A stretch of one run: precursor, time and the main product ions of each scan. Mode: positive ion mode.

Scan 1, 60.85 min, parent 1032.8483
371.733:139 405.737:153 422.442:166 428.319:264 430.432:317 448.380:219 472.478:249 500.766:104 532.845:104 552.825:115 564.831:280 565.944:307 603.762:286 619.102:197 629.761:138 683.540:125 684.700:105 694.743:331 746.740:238 804.869:104 823.087:109 825.739:111 866.290:126 871.126:104 894.000:170 912.658:380 925.971:106 935.080:149 959.065:179 960.756:110 975.325:114 976.977:687 987.769:239 998.894:106 1001.061:339 1015.184:999

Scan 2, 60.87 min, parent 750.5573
184.234:123 186.164:26 284.180:37 313.351:50 339.197:22 364.402:38 412.791:56 441.752:21 539.968:30 604.760:23 609.513:74 626.973:20 627.772:68 649.918:37 652.858:64 663.603:999 664.292:33 675.952:68 689.809:75 694.262:48 699.819:36 705.130:39 705.810:42 707.606:282 714.008:45 714.998:41 718.108:56 718.924:38 731.850:26 733.009:92 734.129:35

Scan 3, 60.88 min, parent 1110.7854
229.096:155 373.462:235 432.422:99 441.387:119 484.773:143 489.845:180 522.398:494 527.519:199 625.069:522 669.689:100 707.444:76 748.470:86 750.477:172 763.374:42 780.429:445 827.815:102 842.957:51 853.175:105 870.296:142 874.137:85 916.211:979 930.463:147 940.943:78 948.144:612 949.438:415 975.211:123 1007.505:77 1034.231:177 1036.775:91 1045.055:260 1050.917:729 1065.409:231 1080.102:126 1090.594:149 1093.408:999

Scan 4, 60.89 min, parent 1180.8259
220.202:22 248.093:28 392.132:21 477.813:67 489.450:79 490.966:37 500.350:39 503.520:28 568.873:21 592.698:50 635.702:55 661.113:28 677.027:77 681.401:52 694.912:999 754.349:38 765.975:56 816.116:59 856.986:125 1018.926:38 1019.625:54 1149.398:73 1163.227:189 1164.383:44 1165.410:24 1174.267:23

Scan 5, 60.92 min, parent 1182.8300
295.267:123 362.085:209 484.829:161 494.476:176 580.156:143 584.943:116 589.459:118 595.384:115 596.784:96 600.693:82 607.638:124 676.937:342 678.978:364 695.137:242 697.016:999 753.784:194 774.881:133 858.102:467 894.929:101 909.438:91 941.163:86 943.760:85 964.935:154 972.133:147 1000.897:252 1003.780:169 1010.968:135 1021.031:675 1029.353:173 1038.484:120 1069.912:234 1140.398:186 1145.173:112 1148.182:207 1165.277:671 1177.006:148

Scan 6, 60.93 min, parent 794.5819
184.212:95 373.772:26 416.765:25 482.712:20 510.675:28 512.746:25 524.527:26 607.807:57 608.860:37 609.895:61 614.905:33 616.896:25 633.223:32 639.837:67 641.739:44 653.785:648 663.000:27 663.809:34 664.697:32 670.966:79 671.772:46 682.703:26 734.985:29 735.797:999 736.900:42 737.636:54 750.836:21 751.777:739 752.689:50 776.798:179 778.018:21

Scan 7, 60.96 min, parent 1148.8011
291.833:89 293.121:101 480.197:98 545.438:108 570.111:255 572.426:340 596.761:217 626.772:235 632.907:354 644.892:154 645.726:156 663.033:104 694.087:187 700.827:121 727.767:117 763.514:127 790.100:112 814.363:109 837.887:294 886.183:124 889.774:177 924.777:233 934.886:171 943.358:120 944.607:173 966.268:87 972.906:113 984.955:238 986.988:698 1015.680:171 1037.399:195 1059.648:358 1074.945:101 1089.495:487 1119.223:141 1131.307:999

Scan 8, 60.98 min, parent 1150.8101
238.977:173 294.051:229 427.333:204 511.620:218 522.504:203 532.391:244 564.415:146 568.625:174 594.021:458 609.783:202 645.065:321 696.889:136 699.866:297 700.747:178 753.139:128 765.980:127 779.829:185 803.592:121 809.044:274 848.750:123 871.814:138 921.994:145 926.168:155 933.080:185 945.078:243 987.397:176 989.112:999 1019.234:346 1039.299:170 1077.325:119 1087.939:160 1091.336:333 1092.339:239 1115.195:429 1119.785:402 1133.431:425

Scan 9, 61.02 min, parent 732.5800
184.073:999 339.289:77 340.293:120 341.295:54 364.260:45 365.264:60 366.266:26 367.320:232 368.324:409 369.326:230

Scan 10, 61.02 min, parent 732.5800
184.133:161 340.422:77 364.406:983 365.404:999 366.402:233 390.440:32 391.456:33 392.440:297 393.435:324 394.440:73 418.465:26 419.511:32 713.802:385 714.813:238

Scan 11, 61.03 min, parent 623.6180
106.911:229 123.117:209 129.063:163 237.229:185 248.959:149 264.269:380 265.261:201 266.256:192 272.260:283 282.280:512 296.332:344 300.288:533 301.292:366 377.046:156 398.995:203 455.195:242 511.257:364 551.308:255 567.320:263 604.645:535 605.650:999

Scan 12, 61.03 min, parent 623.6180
264.320:65 356.415:39 399.456:27 511.588:21 564.845:38 565.768:999 567.005:76 567.684:370 578.723:22 586.674:33 587.932:27 604.877:490 605.816:764 606.849:159

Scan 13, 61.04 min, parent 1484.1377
363.378:79 364.338:202 367.393:102 392.416:462 418.057:20 486.489:39 589.646:130 613.750:121 704.911:22 712.824:42 730.711:676 731.956:33 736.779:21 753.084:26 754.803:999 780.670:55 977.091:240 980.976:216 1005.302:45

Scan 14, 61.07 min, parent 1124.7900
227.255:64 306.343:142 311.354:262 400.223:85 486.852:69 488.188:57 522.650:999 524.921:52 545.347:131 547.611:55 564.398:87 566.526:145 588.742:77 604.712:49 638.079:141 684.980:46 686.623:55 697.715:204 757.289:119 777.979:144 784.823:109 787.116:154 892.714:60 900.977:109 941.215:98 963.073:120 970.078:83 973.194:50 1047.875:53 1051.234:134 1065.158:68 1070.166:59 1084.504:107 1093.207:135 1107.102:154 1108.322:213

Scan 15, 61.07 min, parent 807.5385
95.085:54 112.940:37 128.838:37 184.073:999 185.077:233 186.078:80 246.088:104 252.268:43 264.268:135 265.272:59 390.278:66 391.322:80 392.320:98 407.795:47 417.338:130 418.339:187 456.318:37 476.129:40 495.254:90 690.945:41 725.376:43 789.644:46

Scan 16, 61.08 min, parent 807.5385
184.142:238 185.004:43 292.341:47 390.425:995 391.409:999 392.450:193 416.500:525 417.486:824 503.571:101 504.574:138 522.655:70 593.973:56 597.878:46 622.832:206 626.964:85 627.828:305 645.933:96 666.900:145 684.738:100 706.031:55 709.841:49 733.698:44 745.874:63 746.852:119 747.885:103 748.855:214 749.867:97 751.153:42 751.993:60 764.106:42 764.926:58 773.092:55 775.741:75 789.185:73 789.975:951 790.950:87

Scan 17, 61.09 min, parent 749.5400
184.110:999 185.060:170 186.017:22 606.697:24 607.891:20 608.782:108 675.856:20 689.752:25 693.714:27 730.954:49 731.947:69 733.018:24

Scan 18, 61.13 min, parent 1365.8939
429.862:112 431.745:210 445.502:271 558.190:164 565.397:117 569.888:121 576.830:261 594.645:130 624.596:204 658.800:285 700.789:194 775.638:236 876.254:111 969.564:127 987.096:117 1028.984:165 1031.142:135 1036.653:107 1054.145:227 1145.207:423 1149.572:106 1161.305:409 1165.211:322 1202.215:274 1215.636:335 1219.261:117 1237.698:104 1288.804:163 1307.798:142 1308.678:194 1322.386:166 1330.646:260 1334.275:385 1348.487:385 1349.150:151 1360.573:999

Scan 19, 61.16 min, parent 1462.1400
341.385:20 365.323:52 368.455:77 392.463:427 393.452:302 462.696:31 463.692:34 572.855:20 589.892:103 590.824:186 591.756:127 712.955:44 713.832:92 714.852:22 730.762:879 731.810:999 732.829:678 954.016:100 955.240:81 981.011:23 982.150:219 983.167:276 1167.278:28 1321.527:46 1422.676:20 1435.557:159 1444.506:47

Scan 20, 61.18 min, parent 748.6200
184.157:999 184.786:190 606.866:21 607.871:131 730.883:29

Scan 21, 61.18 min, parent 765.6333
102.091:23 116.107:999 117.110:89 123.117:196 124.120:22 142.123:68 198.185:29 311.294:55 368.352:317 369.355:126 394.368:36 450.430:28 765.634:38

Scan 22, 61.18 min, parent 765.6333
198.232:138 316.345:143 317.354:32 370.181:21 438.528:22 481.531:999 482.527:341 568.660:411 569.681:146 690.773:659 691.798:397 733.732:26 748.870:27

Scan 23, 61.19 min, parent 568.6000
505.765:23 522.885:33 532.860:95 549.870:121 550.813:999 551.786:78

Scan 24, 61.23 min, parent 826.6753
184.106:380 185.075:86 615.815:20 657.762:36 683.869:93 684.851:82 685.822:999 714.891:27 749.943:23 750.889:21 767.052:28 767.778:163 768.815:75 808.918:227 809.919:30

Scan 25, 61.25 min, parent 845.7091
184.185:989 659.888:103 660.847:999 661.918:27 827.947:99

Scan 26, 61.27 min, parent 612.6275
355.169:45 356.331:29 357.281:42 394.657:29 408.661:82 424.654:23 436.671:43 440.661:93 450.711:42 454.662:155 464.809:44 466.790:21 478.742:22 482.731:101 492.704:22 496.726:101 506.788:24 510.758:79 520.855:23 524.807:58 534.873:21 536.867:26 538.766:62 550.831:26 552.806:85 556.609:26 566.818:83 576.881:48 578.855:53 593.937:35 594.855:999 595.826:33

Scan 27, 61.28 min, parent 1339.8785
391.391:225 650.832:391 682.644:284 690.033:211 732.986:122 751.825:214 760.867:299 772.918:285 773.813:302 774.926:566 796.931:166 815.014:292 863.051:243 909.246:126 916.387:249 923.392:269 968.895:139 971.807:138 1008.406:147 1041.578:265 1056.061:240 1071.224:145 1082.226:519 1099.525:140 1136.613:206 1137.245:999 1223.254:119 1236.425:163 1263.055:152 1276.699:125 1278.757:518 1279.421:266 1280.997:159 1287.152:148 1297.748:166 1322.159:516

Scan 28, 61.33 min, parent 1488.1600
390.433:337 392.450:254 393.474:104 394.400:68 418.478:132 420.497:42 462.437:29 463.376:38 517.009:27 589.741:104 590.819:130 592.000:107 592.869:29 615.763:140 616.792:244 617.890:77 710.691:35 712.768:45 730.726:295 731.783:622 732.836:220 733.586:58 738.918:77 756.747:906 757.806:999 758.893:429 903.703:40 979.034:43 980.253:153 981.182:208 982.215:41 1006.802:45 1007.487:35 1008.119:241 1009.128:249 1381.525:27

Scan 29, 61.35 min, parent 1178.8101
576.320:91 592.576:65 644.625:58 674.883:48 866.900:56 869.962:73 1015.148:85 1016.057:373 1017.077:999 1067.506:50 1160.985:155

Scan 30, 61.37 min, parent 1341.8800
320.937:72 490.748:54 528.893:58 666.819:64 672.701:66 694.636:84 706.022:93 724.934:61 736.686:125 742.804:71 757.770:67 759.031:87 767.929:66 770.679:162 772.888:151 773.887:386 774.877:999 775.850:99 791.836:119 983.972:135 985.819:123 1044.157:76 1104.080:62 1163.217:76 1180.349:59 1225.219:70 1228.251:77 1254.479:151 1255.637:124 1274.468:77 1279.284:135 1281.485:59 1295.466:167 1297.324:79 1299.899:125 1323.580:56

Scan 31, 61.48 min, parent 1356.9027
296.179:219 389.987:275 429.065:193 640.628:219 654.012:391 722.007:258 723.034:279 745.948:228 761.964:618 772.599:311 783.165:190 788.994:597 790.069:668 790.962:496 805.950:229 895.977:205 906.103:448 945.997:190 979.265:189 1000.900:274 1006.676:170 1028.903:192 1067.273:619 1119.164:385 1154.016:261 1237.789:217 1238.521:263 1284.347:171 1299.224:874 1301.252:317 1312.821:512 1314.648:430 1315.421:389 1336.378:651 1339.792:999 1340.426:508

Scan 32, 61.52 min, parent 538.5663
254.298:28 281.237:39 283.179:36 478.675:37 480.774:88 482.654:42 485.754:37 492.727:25 503.704:313 505.137:158 508.773:49 519.744:39 520.953:999 521.737:202

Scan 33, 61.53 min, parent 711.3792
340.094:264 408.668:21 441.440:29 442.403:34 565.544:35 566.780:25 577.764:41 578.731:21 580.841:33 586.758:66 587.861:46 590.811:91 591.849:43 609.876:20 612.798:109 613.810:48 650.891:22 652.902:40 653.854:26 654.771:50 655.708:109 664.882:29 665.713:60 666.872:61 674.932:48 675.900:34 677.012:28 692.901:374 694.262:999 695.037:28

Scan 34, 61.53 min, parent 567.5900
95.086:49 97.101:25 109.101:36 123.117:22 211.206:39 239.237:43 267.268:999 268.272:163 282.315:35 295.299:27 296.331:111 297.334:21 298.310:34 300.326:79 310.310:120 311.314:27 518.566:29 536.576:64 537.580:23 548.577:58 549.580:26 567.589:279

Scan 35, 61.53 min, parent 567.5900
269.198:61 518.894:68 536.844:349 537.864:205 548.836:999 549.824:790

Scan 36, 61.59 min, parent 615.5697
354.686:21 373.676:21 385.663:20 428.656:23 441.853:45 442.675:75 443.759:21 469.798:50 470.772:78 483.716:37 484.819:39 498.813:30 499.699:25 503.730:32 540.787:22 541.822:37 554.952:26 555.869:23 557.707:92 558.807:25 559.692:76 568.890:47 569.909:26 579.788:116 580.818:37 584.882:23 585.859:42 596.864:559 597.820:999 598.723:99 607.437:21

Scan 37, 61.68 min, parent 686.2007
149.045:497 150.043:65 151.042:93 167.055:203 221.084:452 222.084:133 223.078:137 225.043:478 226.042:125 227.039:131 239.095:320 240.095:85 241.091:81 281.050:123 285.009:256 286.009:113 287.007:149 299.062:208 300.062:89 301.059:138 341.017:400 342.018:258 343.016:373 355.069:519 356.070:345 357.067:568 359.028:999 360.028:597 361.025:965 400.984:82 402.981:109 420.990:81 429.088:194 430.088:202 431.086:430 477.000:82

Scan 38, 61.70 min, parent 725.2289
323.380:39 335.291:51 362.355:59 364.365:339 365.379:46 390.398:162 391.427:92 459.436:72 468.570:77 515.515:40 579.815:74 580.745:41 601.761:41 603.712:60 605.816:44 608.998:78 627.820:118 637.579:44 647.919:44 650.776:48 661.994:98 664.875:60 665.698:52 666.844:223 667.904:95 668.785:252 669.678:546 679.782:100 681.747:664 682.720:246 689.128:97 689.947:93 692.913:42 706.897:999 707.824:999 708.781:84

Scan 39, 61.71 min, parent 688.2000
149.045:344 150.044:67 151.042:158 167.055:112 221.084:301 222.085:126 223.080:224 225.043:237 226.043:122 227.039:205 239.094:157 240.095:86 241.091:144 283.048:92 285.009:110 286.010:81 287.006:197 300.061:77 301.059:132 341.017:113 342.017:129 343.015:368 344.016:182 345.015:125 355.069:175 356.070:210 357.068:521 358.067:231 359.033:326 360.028:368 361.026:999 362.026:448 363.023:389 431.086:289 432.087:161 433.084:241

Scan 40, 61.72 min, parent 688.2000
223.245:27 283.226:26 341.251:41 342.230:65 343.164:175 344.146:79 345.185:67 355.176:54 356.197:78 357.226:205 358.196:107 359.204:95 429.239:179 430.251:322 431.247:999 432.254:720 433.224:800 434.124:34 447.394:29 630.790:20 631.826:31 669.940:28 670.966:40

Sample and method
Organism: Homo sapiens
Mass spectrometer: LTQ Orbitrap Velos
Time: 48 h
Material: primary human airway epithelial cells
Treatment: mock infection
Method: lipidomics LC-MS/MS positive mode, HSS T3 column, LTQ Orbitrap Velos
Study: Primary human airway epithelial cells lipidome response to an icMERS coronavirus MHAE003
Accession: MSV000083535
